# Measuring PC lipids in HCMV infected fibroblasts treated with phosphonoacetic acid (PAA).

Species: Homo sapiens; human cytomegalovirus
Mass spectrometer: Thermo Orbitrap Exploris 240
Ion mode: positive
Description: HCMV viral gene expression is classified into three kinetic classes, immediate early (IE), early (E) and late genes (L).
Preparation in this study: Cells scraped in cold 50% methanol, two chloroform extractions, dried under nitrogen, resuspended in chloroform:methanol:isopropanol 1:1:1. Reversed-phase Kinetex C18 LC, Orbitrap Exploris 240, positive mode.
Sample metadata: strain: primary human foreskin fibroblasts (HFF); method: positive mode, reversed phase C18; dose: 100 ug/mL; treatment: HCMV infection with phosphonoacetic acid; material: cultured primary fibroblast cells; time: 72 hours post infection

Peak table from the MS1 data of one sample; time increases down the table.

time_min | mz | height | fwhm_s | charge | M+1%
12.77 | 753.5682 | 9.7e4 | 71 | - | -
12.77 | 951.7769 | 7.5e4 | 9 | - | -
12.79 | 1014.9419 | 4.7e5 | 10 | 1 | 75
12.79 | 973.8983 | 3.5e5 | 9 | - | -
12.79 | 1000.9259 | 3.5e5 | 9 | 1 | 70
12.79 | 836.8073 | 2.7e5 | 6 | 1 | 77
12.79 | 1091.8982 | 2.3e5 | 5 | 1 | 83
12.79 | 734.6811 | 2.0e5 | 6 | 1 | 70
12.79 | 1065.9619 | 8.2e4 | 7 | - | -
12.79 | 545.4390 | 7.4e4 | 28 | - | -
12.81 | 980.8634 | 2.9e5 | 7 | - | -
12.81 | 935.8035 | 2.0e5 | 8 | 1 | 62
12.81 | 920.8992 | 1.6e5 | 9 | 1 | 84
12.81 | 878.8530 | 1.2e5 | 9 | - | -
12.81 | 906.8828 | 1.2e5 | 5 | - | -
12.82 | 856.7899 | 3.4e5 | 6 | 1 | 56
12.82 | 892.8330 | 3.0e5 | 6 | 1 | 53
12.82 | 828.7591 | 2.9e5 | 4 | - | -
12.82 | 842.7742 | 1.4e5 | 7 | - | -
12.82 | 453.3667 | 1.0e5 | 70 | - | -
12.82 | 230.2114 | 9.4e4 | 56 | - | -
12.84 | 814.7431 | 3.9e5 | 5 | 1 | 58
12.84 | 777.6517 | 1.5e5 | 4 | - | -
12.84 | 799.7070 | 1.3e5 | 4 | - | -
12.84 | 1022.9105 | 8.3e4 | 7 | - | -
12.84 | 468.3886 | 8.2e4 | 7 | - | -
12.84 | 394.3465 | 6.8e4 | 18 | - | -
12.84 | 467.3821 | 6.5e4 | 15 | - | -
12.85 | 904.8695 | 1.3e5 | 9 | 1 | 39
12.85 | 821.1903 | 7.9e4 | 7 | - | -
12.85 | 217.1071 | 7.3e4 | 33 | - | -
12.87 | 862.8219 | 2.1e5 | 7 | 1 | 79
12.87 | 946.9164 | 1.6e5 | 6 | - | -
12.87 | 324.2468 | 8.4e4 | 12 | - | -
12.87 | 530.4200 | 7.3e4 | 9 | - | -
12.87 | 1064.9585 | 6.7e4 | 7 | - | -
12.87 | 236.1725 | 6.5e4 | 14 | - | -
12.89 | 792.7596 | 2.3e5 | 6 | 1 | 71
12.89 | 981.2785 | 1.2e5 | 4 | 2 | 98
12.89 | 932.8993 | 8.0e4 | 6 | - | -
12.89 | 1971.5311 | 6.5e4 | 4 | 1 | 152
12.90 | 764.7278 | 5.8e5 | 5 | 1 | 52
12.90 | 806.7747 | 3.7e5 | 6 | 1 | 66
12.90 | 727.6365 | 3.1e5 | 6 | 1 | 56
12.90 | 778.7434 | 3.0e5 | 6 | 1 | 55
12.90 | 1944.5220 | 1.7e5 | 4 | 1 | 124
12.90 | 251.1641 | 6.4e4 | 10 | - | -
12.90 | 445.1198 | 6.2e4 | 7 | - | -
12.92 | 918.8481 | 2.4e5 | 8 | 1 | 59
12.92 | 510.0521 | 9.7e4 | 12 | - | -
12.92 | 485.4674 | 7.2e4 | 6 | - | -
12.92 | 1003.9448 | 7.1e4 | 9 | - | -
12.92 | 743.6099 | 7.0e4 | 4 | - | -
12.92 | 556.4412 | 6.7e4 | 23 | - | -
12.93 | 695.7218 | 7.6e4 | 17 | - | -
12.95 | 468.0050 | 8.5e4 | 40 | - | -
12.95 | 1007.8817 | 7.1e4 | 8 | - | -
12.95 | 800.5942 | 6.7e4 | 11 | - | -
12.97 | 964.9258 | 6.0e5 | 6 | 1 | 74
12.97 | 922.8796 | 5.3e5 | 6 | 1 | 77
12.97 | 936.8944 | 3.8e5 | 6 | 1 | 61
12.97 | 950.9084 | 3.6e5 | 8 | 1 | 77
12.97 | 998.9105 | 1.8e5 | 13 | 1 | 98
12.97 | 885.7880 | 1.8e5 | 5 | - | -
12.97 | 798.7120 | 1.2e5 | 5 | 1 | 69
12.97 | 444.4045 | 9.5e4 | 16 | - | -
12.97 | 591.4365 | 8.8e4 | 23 | - | -
12.97 | 238.1671 | 6.4e4 | 19 | - | -
12.98 | 956.8639 | 6.2e5 | 9 | 1 | 68
12.98 | 944.8639 | 1.1e5 | 13 | 1 | 74
12.98 | 961.8194 | 6.9e4 | 5 | - | -
12.98 | 558.4511 | 6.8e4 | 23 | - | -
13.00 | 1040.9574 | 2.9e5 | 9 | 1 | 59
13.00 | 1026.9412 | 1.5e5 | 11 | 1 | 74
13.00 | 752.7271 | 9.8e4 | 9 | - | -
13.00 | 614.4836 | 7.2e4 | 14 | - | -
13.01 | 710.6810 | 1.5e5 | 4 | - | -
13.01 | 550.4102 | 7.6e4 | 7 | - | -
13.01 | 467.4940 | 6.8e4 | 8 | - | -
13.03 | 976.9255 | 4.8e5 | 7 | 1 | 52
13.03 | 962.9107 | 4.2e5 | 6 | 1 | 91
13.03 | 982.8790 | 2.2e5 | 10 | 1 | 95
13.03 | 911.8033 | 2.1e5 | 4 | 1 | 61
13.03 | 769.6263 | 1.3e5 | 5 | - | -
13.03 | 1024.9266 | 1.1e5 | 6 | - | -
13.03 | 438.3785 | 9.3e4 | 25 | - | -
13.05 | 804.7591 | 5.8e5 | 6 | 1 | 62
13.05 | 818.7745 | 4.4e5 | 5 | 1 | 58
13.05 | 753.6516 | 4.3e5 | 5 | 1 | 63
13.05 | 1018.7877 | 1.3e5 | 6 | 2 | 74
13.05 | 1066.9742 | 9.2e4 | 13 | 1 | 85
13.05 | 545.4393 | 7.3e4 | 11 | - | -
13.05 | 1038.9430 | 6.7e4 | 7 | - | -
13.05 | 210.1852 | 6.4e4 | 20 | - | -
13.05 | 640.6622 | 6.2e4 | 16 | - | -
13.06 | 446.8877 | 1.6e5 | 56 | - | -
13.06 | 582.8620 | 1.0e5 | 37 | - | -
13.08 | 251.1642 | 8.9e4 | 9 | - | -
13.08 | 712.4856 | 6.6e4 | 13 | - | -
13.08 | 238.1026 | 6.1e4 | 14 | - | -
13.09 | 1016.9572 | 4.6e5 | 8 | 1 | 73
13.09 | 974.9109 | 4.1e5 | 8 | 1 | 73
13.09 | 988.9261 | 3.1e5 | 6 | 1 | 57
13.09 | 517.4464 | 9.1e4 | 41 | - | -
13.09 | 624.8467 | 8.8e4 | 47 | - | -
13.09 | 691.4042 | 6.6e4 | 4 | - | -
13.11 | 1002.9417 | 2.7e5 | 10 | 1 | 81
13.11 | 736.6972 | 8.9e4 | 6 | - | -
13.11 | 878.8167 | 6.5e4 | 4 | - | -
13.13 | 937.8193 | 1.2e5 | 7 | 1 | 85
13.13 | 612.1824 | 6.8e4 | 15 | - | -
13.13 | 295.1902 | 6.0e4 | 5 | - | -
13.14 | 779.6676 | 2.1e5 | 4 | 1 | 62
13.14 | 1028.9571 | 1.6e5 | 8 | - | -
13.16 | 816.7594 | 4.6e5 | 6 | 1 | 47
13.16 | 844.7901 | 2.0e5 | 6 | 1 | 77
13.16 | 306.2903 | 8.0e4 | 6 | - | -
13.16 | 772.2736 | 7.5e4 | 12 | - | -
13.16 | 574.4460 | 7.0e4 | 12 | - | -
13.16 | 236.1726 | 6.4e4 | 18 | - | -
13.17 | 858.8058 | 3.0e5 | 6 | 1 | 71
13.17 | 1042.9729 | 2.3e5 | 10 | 1 | 74
13.17 | 805.5497 | 2.1e5 | 60 | - | -
13.17 | 830.7748 | 1.8e5 | 7 | 1 | 78
13.17 | 738.5492 | 8.2e4 | 29 | - | -
13.19 | 958.8792 | 5.4e5 | 9 | 1 | 64
13.19 | 1000.9260 | 2.3e5 | 10 | 1 | 66
13.19 | 1029.9616 | 1.4e5 | 10 | - | -
13.19 | 948.9308 | 1.0e5 | 7 | - | -
13.19 | 207.1856 | 9.3e4 | 14 | - | -
13.19 | 304.2286 | 6.1e4 | 7 | - | -
13.21 | 864.8376 | 1.9e5 | 6 | 1 | 66
13.21 | 906.8849 | 1.0e5 | 5 | - | -
13.21 | 1015.9461 | 9.5e4 | 10 | - | -
13.21 | 838.8377 | 9.2e4 | 19 | - | -
13.21 | 226.1592 | 7.1e4 | 10 | - | -
13.21 | 963.8355 | 6.9e4 | 5 | - | -
13.22 | 1009.8988 | 1.2e5 | 4 | - | -
13.22 | 1008.8948 | 1.1e5 | 11 | - | -
13.22 | 379.9164 | 9.9e4 | 24 | - | -
13.24 | 808.7902 | 6.8e5 | 6 | 1 | 46
13.24 | 729.6518 | 5.9e5 | 6 | 1 | 69
13.24 | 780.7586 | 4.8e5 | 5 | 1 | 44
13.24 | 794.7740 | 3.9e5 | 6 | 1 | 52
13.24 | 762.7119 | 1.7e5 | 5 | - | -
13.24 | 920.8631 | 1.1e5 | 9 | - | -
13.24 | 846.8024 | 7.1e4 | 6 | - | -
13.26 | 800.7275 | 2.3e5 | 4 | 1 | 77
13.26 | 1055.7966 | 1.2e5 | 4 | 2 | 164
13.26 | 745.6258 | 1.1e5 | 7 | - | -
13.26 | 531.4619 | 9.4e4 | 27 | - | -
13.26 | 575.1749 | 9.3e4 | 60 | - | -
13.26 | 661.6171 | 7.0e4 | 10 | - | -
13.27 | 946.8803 | 1.4e5 | 6 | 1 | 75
13.27 | 318.2442 | 8.6e4 | 11 | - | -
13.29 | 984.8949 | 2.0e5 | 12 | - | -
13.29 | 300.0722 | 1.1e5 | 52 | - | -
13.29 | 685.4354 | 6.8e4 | 53 | - | -
13.30 | 920.8419 | 8.1e4 | 6 | - | -
13.32 | 970.8593 | 1.4e5 | 6 | - | -
13.34 | 792.7590 | 5.8e5 | 7 | 1 | 51
13.34 | 755.6675 | 3.0e5 | 6 | 1 | 52
13.34 | 820.7909 | 2.4e5 | 6 | 1 | 71
13.34 | 985.8982 | 1.6e5 | 12 | 1 | 53
13.34 | 1068.9900 | 1.0e5 | 10 | 1 | 96
13.34 | 562.4018 | 9.6e4 | 53 | - | -
13.34 | 760.5845 | 7.9e4 | 41 | - | -
13.35 | 992.9573 | 5.8e5 | 6 | 1 | 61
13.35 | 834.8056 | 4.0e5 | 7 | 1 | 66
13.35 | 978.9416 | 3.9e5 | 5 | 1 | 51
13.35 | 964.9258 | 2.8e5 | 7 | 1 | 80
13.35 | 806.7750 | 2.8e5 | 7 | 1 | 69
13.35 | 702.8632 | 1.3e5 | 71 | - | -
13.35 | 778.5537 | 1.2e5 | 16 | - | -
13.35 | 558.4509 | 8.6e4 | 11 | - | -
13.35 | 512.4153 | 7.4e4 | 11 | - | -
13.35 | 213.2042 | 6.4e4 | 25 | - | -
13.35 | 591.4366 | 6.3e4 | 6 | - | -
13.37 | 950.9105 | 4.7e5 | 5 | 1 | 66
13.37 | 913.8188 | 1.0e5 | 5 | 1 | 83
13.37 | 453.4779 | 9.6e4 | 40 | - | -
13.37 | 705.4206 | 8.0e4 | 6 | - | -
13.37 | 237.1961 | 6.8e4 | 17 | - | -
13.37 | 908.2581 | 6.7e4 | 40 | - | -
13.38 | 826.7432 | 1.5e5 | 6 | - | -
13.38 | 240.2322 | 8.6e4 | 41 | - | -
13.38 | 444.4046 | 6.6e4 | 13 | - | -
13.38 | 394.3463 | 6.0e4 | 21 | - | -
13.40 | 972.8962 | 7.9e4 | 7 | - | -
13.42 | 934.8797 | 6.2e5 | 8 | 1 | 62
13.42 | 1018.9733 | 3.1e5 | 8 | 1 | 67
13.42 | 976.9266 | 2.6e5 | 7 | 1 | 65
13.42 | 990.9423 | 2.2e5 | 7 | 1 | 60
13.42 | 1092.3066 | 1.9e5 | 5 | 1 | 79
13.42 | 1004.9551 | 1.8e5 | 9 | 1 | 66
13.42 | 1093.8068 | 1.1e5 | 5 | - | -
13.42 | 384.3474 | 7.1e4 | 8 | - | -
13.42 | 304.2288 | 6.5e4 | 12 | - | -
13.42 | 238.1672 | 6.3e4 | 12 | - | -
13.43 | 1010.9107 | 1.0e5 | 14 | 1 | 99
13.43 | 687.2014 | 8.4e4 | 48 | - | -
13.45 | 545.4391 | 7.7e4 | 41 | - | -
13.45 | 940.8391 | 6.5e4 | 4 | - | -
13.46 | 781.6832 | 4.8e5 | 5 | 1 | 53
13.46 | 846.8059 | 4.0e5 | 5 | 1 | 73
13.46 | 1030.9732 | 3.2e5 | 8 | 1 | 74
13.46 | 1016.9584 | 2.4e5 | 8 | 1 | 70
13.46 | 966.8548 | 9.2e4 | 8 | - | -
13.46 | 699.2555 | 8.6e4 | 50 | - | -
13.48 | 832.7905 | 5.2e5 | 5 | 1 | 63
13.48 | 1044.9887 | 4.5e5 | 8 | 1 | 77
13.48 | 1002.9421 | 4.1e5 | 8 | 1 | 71
13.48 | 803.7392 | 2.2e5 | 5 | 1 | 82
13.48 | 497.3814 | 7.7e4 | 23 | - | -
13.48 | 560.4959 | 6.6e4 | 8 | - | -
13.50 | 515.8911 | 1.1e5 | 38 | - | -
13.50 | 835.2391 | 8.9e4 | 64 | 1 | 60
13.50 | 266.2226 | 6.5e4 | 10 | - | -
13.50 | 238.1025 | 6.1e4 | 11 | - | -
13.51 | 780.5677 | 8.6e4 | 9 | - | -
13.51 | 530.4202 | 8.4e4 | 25 | - | -
13.51 | 821.1903 | 7.7e4 | 30 | - | -
13.51 | 249.1849 | 6.0e4 | 14 | - | -
13.53 | 1029.9616 | 2.1e5 | 7 | - | -
13.53 | 1056.9897 | 1.8e5 | 8 | 1 | 65
13.54 | 1043.9760 | 1.8e5 | 5 | - | -
13.54 | 707.4907 | 9.8e4 | 38 | - | -
13.54 | 610.6246 | 9.7e4 | 13 | - | -
13.54 | 764.7276 | 9.1e4 | 8 | - | -
13.54 | 712.4862 | 8.5e4 | 32 | - | -
13.54 | 561.1587 | 7.2e4 | 13 | - | -
13.54 | 800.5948 | 6.6e4 | 8 | - | -
13.56 | 1071.0049 | 2.8e5 | 7 | 1 | 90
13.56 | 1042.9735 | 1.3e5 | 12 | - | -
13.56 | 468.0050 | 7.8e4 | 17 | - | -
13.58 | 1028.9580 | 2.2e5 | 10 | - | -
13.58 | 802.7437 | 2.0e5 | 6 | - | -
13.58 | 1129.8150 | 1.6e5 | 4 | 1 | 46
13.58 | 872.6513 | 7.4e4 | 11 | - | -
13.58 | 556.2547 | 6.6e4 | 33 | - | -
13.58 | 949.8987 | 6.6e4 | 5 | - | -
13.59 | 892.8689 | 1.1e5 | 5 | - | -
13.59 | 217.1072 | 7.1e4 | 10 | - | -
13.59 | 205.0859 | 6.8e4 | 9 | - | -
13.62 | 444.4045 | 8.7e4 | 19 | - | -
13.64 | 922.8573 | 3.2e5 | 5 | 1 | 64
13.64 | 907.2605 | 6.8e4 | 13 | - | -
13.66 | 974.9119 | 2.3e5 | 6 | 1 | 53
13.66 | 1012.9269 | 1.5e5 | 13 | 1 | 72
13.66 | 447.3466 | 1.1e5 | 13 | - | -
13.66 | 550.4098 | 8.2e4 | 21 | - | -
13.66 | 467.3825 | 6.5e4 | 7 | - | -
13.67 | 1487.4209 | 3.8e5 | 4 | 1 | 69
13.67 | 1492.3784 | 1.8e5 | 4 | - | -
13.67 | 277.1797 | 1.3e5 | 79 | - | -
13.67 | 248.0255 | 1.1e5 | 38 | - | -
13.67 | 306.2904 | 1.0e5 | 28 | - | -
13.67 | 564.4257 | 7.9e4 | 37 | - | -
13.67 | 438.3784 | 7.6e4 | 26 | - | -
13.67 | 521.4032 | 6.7e4 | 9 | - | -
13.67 | 918.8848 | 6.4e4 | 8 | - | -
13.69 | 948.8729 | 3.6e5 | 6 | 1 | 96
13.69 | 773.6573 | 3.0e5 | 5 | 1 | 55
13.69 | 828.7594 | 2.2e5 | 5 | 1 | 61
13.69 | 1147.9593 | 1.8e5 | 4 | 1 | 97
13.69 | 561.4344 | 7.9e4 | 22 | - | -
13.69 | 496.4200 | 7.8e4 | 66 | - | -
13.69 | 1097.0219 | 6.7e4 | 9 | - | -
13.70 | 820.5211 | 1.9e5 | 20 | - | -
13.70 | 431.2376 | 1.1e5 | 84 | - | -
13.70 | 324.2467 | 1.0e5 | 37 | - | -
13.70 | 651.8659 | 1.0e5 | 51 | - | -
13.72 | 443.2194 | 1.1e5 | 26 | - | -
13.72 | 815.5851 | 9.6e4 | 11 | - | -
13.72 | 1075.7140 | 7.0e4 | 14 | - | -
13.74 | 1000.9268 | 1.1e5 | 5 | - | -
13.75 | 820.7904 | 6.4e5 | 6 | 1 | 66
13.75 | 862.8365 | 4.8e5 | 7 | 1 | 85
13.75 | 834.8062 | 4.2e5 | 6 | 1 | 49
13.75 | 783.6987 | 3.0e5 | 7 | 1 | 69
13.75 | 848.8216 | 2.9e5 | 7 | 1 | 67
13.75 | 936.8954 | 2.3e5 | 5 | 1 | 63
13.75 | 805.7546 | 1.5e5 | 6 | - | -
13.75 | 640.6627 | 7.2e4 | 15 | - | -
13.79 | 1018.9742 | 2.1e5 | 6 | 1 | 73
13.79 | 967.8661 | 9.9e4 | 6 | - | -
13.79 | 591.4362 | 9.4e4 | 24 | - | -
13.79 | 596.6084 | 7.3e4 | 12 | - | -
13.80 | 1047.0046 | 5.3e5 | 7 | 1 | 62
13.80 | 1004.9579 | 3.4e5 | 7 | 1 | 75
13.80 | 855.7770 | 1.7e5 | 5 | - | -
13.80 | 592.4569 | 1.0e5 | 78 | - | -
13.80 | 236.1725 | 8.2e4 | 54 | - | -
13.80 | 238.1672 | 8.1e4 | 16 | - | -
13.80 | 520.4357 | 7.9e4 | 14 | - | -
13.80 | 497.3813 | 7.8e4 | 16 | - | -
13.82 | 854.7751 | 1.8e5 | 5 | - | -
13.82 | 531.4622 | 9.3e4 | 32 | - | -
13.82 | 896.8224 | 8.1e4 | 4 | - | -
13.82 | 213.2043 | 7.4e4 | 31 | - | -
13.83 | 1073.0207 | 4.5e5 | 8 | - | -
13.83 | 1044.9889 | 2.9e5 | 8 | 1 | 77
13.83 | 485.4675 | 8.1e4 | 38 | - | -
13.85 | 1074.0239 | 5.1e5 | 6 | 1 | 38
13.85 | 1030.9736 | 4.7e5 | 8 | 1 | 70
13.87 | 1059.0045 | 3.3e5 | 8 | 1 | 77
13.87 | 993.8815 | 1.3e5 | 6 | 1 | 90
13.88 | 766.7434 | 3.4e5 | 6 | 1 | 59
13.88 | 804.7594 | 2.0e5 | 7 | - | -
13.88 | 851.8412 | 1.0e5 | 5 | - | -
13.88 | 626.2820 | 9.7e4 | 73 | - | -
13.88 | 517.4463 | 9.5e4 | 20 | - | -
13.88 | 846.8055 | 8.6e4 | 4 | - | -
13.90 | 808.7902 | 2.2e5 | 5 | 1 | 49
13.90 | 1071.0051 | 1.3e5 | 7 | 1 | 88
13.90 | 547.4183 | 7.7e4 | 13 | - | -
13.90 | 266.2227 | 7.2e4 | 15 | - | -
13.91 | 1014.9421 | 4.9e5 | 7 | 1 | 81
13.91 | 1099.0359 | 2.6e5 | 7 | 1 | 68
13.91 | 1085.0203 | 1.6e5 | 6 | - | -
13.91 | 394.3463 | 9.2e4 | 10 | - | -
13.91 | 724.5343 | 8.0e4 | 13 | - | -
13.91 | 907.2603 | 7.4e4 | 23 | - | -
13.93 | 1056.9897 | 2.2e5 | 8 | 1 | 67
13.95 | 489.3128 | 8.9e4 | 28 | - | -
13.95 | 300.0722 | 8.0e4 | 69 | - | -
13.98 | 920.8999 | 9.1e4 | 4 | - | -
13.98 | 976.9273 | 7.6e4 | 5 | - | -
13.98 | 238.1024 | 6.8e4 | 10 | - | -
13.98 | 614.4827 | 6.2e4 | 16 | - | -
13.99 | 830.7749 | 1.3e5 | 4 | - | -
13.99 | 831.7782 | 1.1e5 | 5 | - | -
13.99 | 512.4152 | 8.1e4 | 29 | - | -
13.99 | 463.4262 | 7.6e4 | 11 | - | -
13.99 | 286.3014 | 6.0e4 | 9 | - | -
14.01 | 577.4212 | 1.3e5 | 13 | - | -
14.01 | 371.1014 | 1.1e5 | 40 | - | -
14.01 | 1240.8438 | 1.1e5 | 4 | 2 | 152
14.01 | 562.4017 | 1.1e5 | 45 | - | -
14.01 | 445.1195 | 7.0e4 | 12 | - | -
14.01 | 207.1855 | 6.6e4 | 8 | - | -
14.03 | 950.8901 | 1.2e5 | 6 | 1 | 95
14.03 | 1002.9419 | 1.1e5 | 5 | - | -
14.03 | 533.4391 | 7.7e4 | 9 | - | -
14.03 | 890.8903 | 6.8e4 | 8 | - | -
14.04 | 946.9160 | 1.1e5 | 6 | 1 | 92
14.06 | 467.3829 | 6.7e4 | 19 | - | -
14.06 | 780.5688 | 6.0e4 | 9 | - | -
14.07 | 796.7907 | 3.6e5 | 4 | 1 | 48
14.07 | 759.6988 | 2.5e5 | 6 | 1 | 62
14.07 | 754.7433 | 2.4e5 | 4 | 1 | 57
14.07 | 1518.4748 | 1.9e5 | 4 | - | -
14.07 | 810.8058 | 1.9e5 | 5 | 1 | 55
14.07 | 763.7327 | 1.3e5 | 8 | - | -
14.07 | 564.4257 | 9.5e4 | 54 | - | -
14.07 | 556.4417 | 8.5e4 | 28 | - | -
14.07 | 610.6247 | 7.8e4 | 9 | - | -
14.09 | 807.7701 | 4.2e5 | 6 | 1 | 58
14.09 | 856.7904 | 3.5e5 | 6 | 1 | 65
14.09 | 1176.9944 | 1.9e5 | 5 | - | -
14.09 | 226.1589 | 9.0e4 | 8 | - | -
14.11 | 964.9259 | 4.6e5 | 5 | 1 | 60
14.11 | 1543.4847 | 3.8e5 | 5 | - | -
14.11 | 801.6880 | 3.0e5 | 5 | 1 | 65
14.11 | 921.6896 | 1.1e5 | 5 | - | -
14.11 | 680.7030 | 1.0e5 | 19 | - | -
14.11 | 230.2114 | 9.3e4 | 21 | - | -
14.11 | 453.4778 | 7.6e4 | 46 | - | -
14.11 | 311.2947 | 6.6e4 | 6 | - | -
14.12 | 1049.0199 | 1.9e5 | 6 | - | -
14.12 | 1035.0015 | 1.4e5 | 8 | - | -
14.12 | 596.6087 | 8.5e4 | 23 | - | -
14.12 | 800.5947 | 7.9e4 | 10 | - | -
14.12 | 467.4934 | 7.7e4 | 44 | - | -
14.12 | 220.2060 | 7.4e4 | 27 | - | -
14.12 | 249.1848 | 7.2e4 | 13 | - | -
14.14 | 1277.8545 | 1.6e5 | 4 | 2 | 96
14.14 | 1279.3523 | 1.4e5 | 4 | - | -
14.14 | 422.3267 | 1.2e5 | 10 | - | -
14.14 | 419.3157 | 1.2e5 | 52 | - | -
14.14 | 705.4199 | 1.1e5 | 7 | - | -
14.14 | 447.3470 | 9.7e4 | 33 | - | -
14.14 | 515.4248 | 7.0e4 | 7 | - | -
14.14 | 575.1755 | 6.3e4 | 7 | - | -
14.17 | 1075.0357 | 4.1e5 | 8 | 1 | 85
14.17 | 1032.9890 | 3.5e5 | 7 | 1 | 68
14.17 | 1061.0191 | 2.2e5 | 9 | 1 | 72
14.17 | 1048.0081 | 1.9e5 | 6 | - | -
14.17 | 1047.0052 | 1.8e5 | 8 | - | -
14.17 | 848.8213 | 1.7e5 | 5 | 1 | 57
14.17 | 995.8982 | 9.9e4 | 8 | - | -
14.17 | 533.4392 | 9.3e4 | 43 | - | -
14.19 | 806.7749 | 2.7e5 | 6 | - | -
14.19 | 862.8378 | 1.1e5 | 6 | - | -
14.19 | 719.4363 | 1.0e5 | 48 | - | -
14.19 | 733.4514 | 7.7e4 | 15 | - | -
14.19 | 499.4356 | 6.6e4 | 8 | - | -
14.20 | 1016.9575 | 6.4e5 | 7 | 1 | 69
14.20 | 1101.0512 | 3.4e5 | 7 | 1 | 73
14.20 | 1059.0049 | 2.7e5 | 7 | 1 | 67
